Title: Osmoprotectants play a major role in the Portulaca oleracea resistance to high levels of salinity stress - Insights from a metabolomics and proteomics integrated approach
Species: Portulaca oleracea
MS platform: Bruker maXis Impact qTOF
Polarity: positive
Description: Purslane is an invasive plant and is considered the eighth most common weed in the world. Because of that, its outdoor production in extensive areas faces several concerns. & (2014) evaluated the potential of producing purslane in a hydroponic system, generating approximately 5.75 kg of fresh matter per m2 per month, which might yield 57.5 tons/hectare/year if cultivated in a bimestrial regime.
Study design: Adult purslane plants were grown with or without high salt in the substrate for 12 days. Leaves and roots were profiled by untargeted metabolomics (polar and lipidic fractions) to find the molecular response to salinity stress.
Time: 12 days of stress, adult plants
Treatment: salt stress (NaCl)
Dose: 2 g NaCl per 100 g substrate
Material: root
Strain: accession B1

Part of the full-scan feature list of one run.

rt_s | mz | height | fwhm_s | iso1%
350 | 693.496 | 7.7e2 | 11 | -
351 | 797.245 | 1.1e3 | 20 | -
351 | 984.706 | 8.0e2 | 7 | -
351 | 915.524 | 1.0e3 | 3 | -
351 | 933.011 | 9.0e2 | 20 | -
351 | 723.018 | 7.5e2 | 5 | -
351 | 312.988 | 7.4e2 | 4 | -
352 | 1012.726 | 9.7e2 | 3 | -
352 | 433.333 | 9.0e2 | 13 | -
352 | 874.635 | 8.2e2 | 8 | -
353 | 875.302 | 9.8e2 | 15 | -
353 | 781.058 | 9.4e2 | 11 | -
353 | 836.273 | 1.3e3 | 32 | -
353 | 372.319 | 1.0e3 | 42 | -
353 | 722.515 | 8.8e2 | 7 | -
354 | 809.576 | 1.1e3 | 20 | -
354 | 483.344 | 8.3e2 | 9 | -
354 | 661.813 | 8.6e2 | 3 | -
355 | 816.592 | 9.1e2 | 11 | -
355 | 984.205 | 9.0e2 | 5 | -
355 | 855.621 | 1.1e3 | 34 | -
355 | 838.600 | 9.4e2 | 14 | 112
356 | 923.011 | 1.0e3 | 21 | -
356 | 739.203 | 8.6e2 | 9 | -
356 | 700.507 | 8.0e2 | 15 | 145
357 | 645.486 | 8.3e2 | 9 | -
357 | 868.120 | 7.8e2 | 10 | -
357 | 855.956 | 8.5e2 | 10 | -
358 | 354.284 | 9.1e2 | 10 | -
358 | 406.329 | 8.7e2 | 15 | -
358 | 751.535 | 8.4e2 | 8 | -
358 | 894.315 | 1.2e3 | 22 | -
358 | 913.997 | 9.8e2 | 28 | -
358 | 629.511 | 9.0e2 | 14 | -
358 | 835.939 | 8.6e2 | 13 | -
358 | 438.378 | 8.3e2 | 14 | -
358 | 490.862 | 7.9e2 | 6 | -
358 | 810.078 | 7.4e2 | 8 | -
359 | 486.306 | 1.3e3 | 228 | -
359 | 499.319 | 9.5e2 | 5 | -
359 | 327.078 | 7.4e2 | 4 | -
359 | 720.190 | 1.0e3 | 29 | -
359 | 1071.269 | 8.6e2 | 11 | -
360 | 440.874 | 7.6e2 | 5 | -
360 | 1042.245 | 7.6e2 | 10 | -
360 | 959.962 | 7.7e2 | 3 | -
360 | 839.099 | 7.7e2 | 7 | -
361 | 872.637 | 1.2e3 | 13 | -
361 | 894.649 | 1.1e3 | 46 | -
361 | 1013.224 | 9.7e2 | 23 | -
361 | 664.465 | 9.2e2 | 6 | -
361 | 300.932 | 8.4e2 | 3 | -
362 | 473.829 | 1.1e3 | 103 | -
362 | 954.683 | 1.1e3 | 89 | -
362 | 495.832 | 9.1e2 | 26 | -
362 | 733.289 | 7.4e2 | 4 | -
362 | 551.504 | 9.7e2 | 6 | -
362 | 391.344 | 7.7e2 | 5 | -
363 | 778.232 | 1.4e3 | 11 | -
363 | 933.344 | 9.6e2 | 8 | -
363 | 377.327 | 8.1e2 | 8 | -
363 | 720.527 | 7.9e2 | 6 | -
363 | 586.540 | 1.0e3 | 12 | -
364 | 471.796 | 1.2e3 | 19 | -
364 | 855.285 | 8.1e2 | 9 | -
364 | 1070.766 | 7.4e2 | 5 | -
364 | 608.473 | 1.0e3 | 12 | -
364 | 758.220 | 9.5e2 | 21 | -
364 | 661.815 | 8.5e2 | 14 | -
365 | 468.389 | 1.1e3 | 15 | -
365 | 874.635 | 9.6e2 | 5 | -
365 | 415.273 | 9.2e2 | 9 | -
365 | 602.478 | 8.7e2 | 10 | -
365 | 758.884 | 1.3e3 | 96 | -
365 | 705.619 | 1.2e3 | 13 | -
365 | 896.641 | 1.0e3 | 26 | -
365 | 368.427 | 7.5e2 | 3 | -
366 | 700.508 | 9.1e2 | 6 | -
366 | 371.227 | 7.9e2 | 8 | -
366 | 546.511 | 7.4e2 | 3 | -
366 | 914.330 | 7.4e2 | 3 | -
366 | 855.621 | 1.1e3 | 31 | -
366 | 431.239 | 9.2e2 | 8 | -
366 | 972.041 | 8.9e2 | 3 | -
366 | 932.677 | 7.6e2 | 4 | 82
367 | 585.499 | 1.2e3 | 11 | 54
367 | 809.577 | 9.5e2 | 5 | -
367 | 684.201 | 7.7e2 | 8 | -
367 | 983.702 | 8.8e2 | 8 | -
368 | 372.319 | 1.3e3 | 4 | -
368 | 838.599 | 1.2e3 | 29 | -
368 | 816.926 | 1.2e3 | 125 | -
368 | 874.969 | 1.2e3 | 46 | -
368 | 397.272 | 9.4e2 | 5 | -
368 | 867.621 | 8.3e2 | 13 | -
368 | 372.886 | 7.1e2 | 5 | -
369 | 495.831 | 1.0e3 | 6 | -
369 | 550.628 | 8.0e2 | 17 | -
369 | 828.692 | 9.2e2 | 4 | -
369 | 300.929 | 8.1e2 | 5 | -
369 | 991.387 | 7.6e2 | 6 | -
369 | 1029.748 | 7.1e2 | 7 | -
370 | 720.590 | 1.3e3 | 15 | 74
370 | 778.567 | 8.2e2 | 14 | -
370 | 781.059 | 7.8e2 | 14 | -
370 | 850.673 | 1.1e3 | 12 | -
370 | 718.776 | 7.8e2 | 9 | -
371 | 784.584 | 9.8e2 | 10 | -
371 | 923.011 | 9.2e2 | 12 | -
371 | 893.982 | 8.1e2 | 3 | -
371 | 438.380 | 9.6e2 | 8 | -
371 | 1012.726 | 8.9e2 | 4 | -
371 | 751.536 | 8.4e2 | 12 | -
372 | 413.377 | 1.3e3 | 18 | -
372 | 836.609 | 1.2e3 | 20 | -
372 | 913.328 | 8.7e2 | 4 | -
372 | 654.330 | 8.4e2 | 5 | -
372 | 959.965 | 8.1e2 | 11 | -
372 | 435.418 | 7.3e2 | 9 | -
372 | 926.164 | 9.6e2 | 15 | -
372 | 700.509 | 9.0e2 | 6 | -
372 | 545.456 | 7.4e2 | 2 | -
373 | 411.398 | 1.3e3 | 7 | -
373 | 623.030 | 8.2e2 | 5 | -
374 | 451.358 | 1.2e3 | 13 | -
374 | 816.593 | 1.0e3 | 4 | -
374 | 952.691 | 9.1e2 | 16 | -
374 | 835.940 | 8.7e2 | 8 | -
374 | 435.362 | 8.2e2 | 13 | -
374 | 955.184 | 8.2e2 | 22 | -
374 | 367.112 | 8.1e2 | 5 | -
374 | 377.326 | 7.8e2 | 5 | -
374 | 1071.267 | 7.6e2 | 7 | -
374 | 704.265 | 7.9e2 | 8 | -
375 | 613.560 | 1.1e3 | 4 | -
375 | 809.578 | 8.7e2 | 33 | -
376 | 339.290 | 9.5e2 | 7 | -
376 | 395.425 | 7.2e2 | 12 | -
376 | 933.010 | 1.1e3 | 23 | -
376 | 1042.246 | 7.4e2 | 16 | 91
377 | 780.555 | 1.1e3 | 30 | -
377 | 874.726 | 9.1e2 | 11 | -
377 | 910.675 | 1.2e3 | 13 | -
377 | 345.136 | 1.2e3 | 23 | -
377 | 778.568 | 1.0e3 | 7 | -
377 | 874.634 | 8.7e2 | 10 | -
377 | 406.330 | 8.3e2 | 2 | -
377 | 509.848 | 7.3e2 | 7 | -
377 | 839.099 | 7.2e2 | 12 | -
378 | 925.661 | 1.0e3 | 91 | -
378 | 482.405 | 9.6e2 | 20 | -
379 | 306.894 | 1.1e3 | 24 | -
379 | 867.620 | 1.1e3 | 26 | -
380 | 438.379 | 9.2e2 | 23 | -
380 | 777.897 | 7.9e2 | 9 | -
380 | 911.675 | 9.8e2 | 13 | -
381 | 315.156 | 8.4e2 | 15 | -
381 | 972.040 | 1.0e3 | 10 | -
381 | 875.303 | 1.0e3 | 10 | -
381 | 1012.723 | 7.8e2 | 9 | -
381 | 371.101 | 7.6e2 | 7 | -
381 | 684.202 | 7.4e2 | 6 | -
382 | 739.203 | 8.3e2 | 15 | -
382 | 874.633 | 7.2e2 | 7 | -
383 | 330.174 | 1.2e3 | 3 | -
383 | 758.884 | 1.2e3 | 41 | -
383 | 353.267 | 1.1e3 | 29 | -
383 | 661.813 | 8.3e2 | 9 | -
383 | 991.386 | 7.4e2 | 10 | -
383 | 1049.420 | 7.2e2 | 3 | -
383 | 1013.226 | 7.0e2 | 3 | -
383 | 354.284 | 1.0e3 | 35 | -
383 | 817.264 | 7.8e2 | 4 | -
384 | 345.144 | 1.0e3 | 7 | -
384 | 983.703 | 9.2e2 | 59 | -
384 | 1010.732 | 8.5e2 | 6 | -
384 | 933.346 | 8.4e2 | 7 | -
384 | 362.867 | 8.1e2 | 8 | -
384 | 1071.266 | 7.6e2 | 6 | -
385 | 367.113 | 9.7e2 | 9 | -
385 | 896.639 | 7.6e2 | 5 | 118
385 | 681.161 | 9.1e2 | 4 | -
385 | 431.241 | 9.0e2 | 35 | -
385 | 642.467 | 7.6e2 | 3 | -
386 | 662.148 | 8.0e2 | 24 | -
386 | 835.939 | 7.4e2 | 2 | -
386 | 959.965 | 7.1e2 | 11 | -
386 | 797.913 | 1.1e3 | 8 | -
386 | 875.303 | 9.9e2 | 11 | -
386 | 894.649 | 8.9e2 | 6 | -
387 | 306.894 | 8.4e2 | 5 | -
387 | 324.153 | 1.1e3 | 24 | -
387 | 300.895 | 9.9e2 | 8 | -
387 | 300.931 | 9.6e2 | 4 | -
387 | 1042.243 | 8.6e2 | 6 | -
387 | 509.848 | 7.3e2 | 7 | -
387 | 764.607 | 7.0e2 | 4 | -
388 | 874.968 | 1.2e3 | 24 | -
388 | 308.193 | 1.0e3 | 10 | -
388 | 952.357 | 1.0e3 | 35 | -
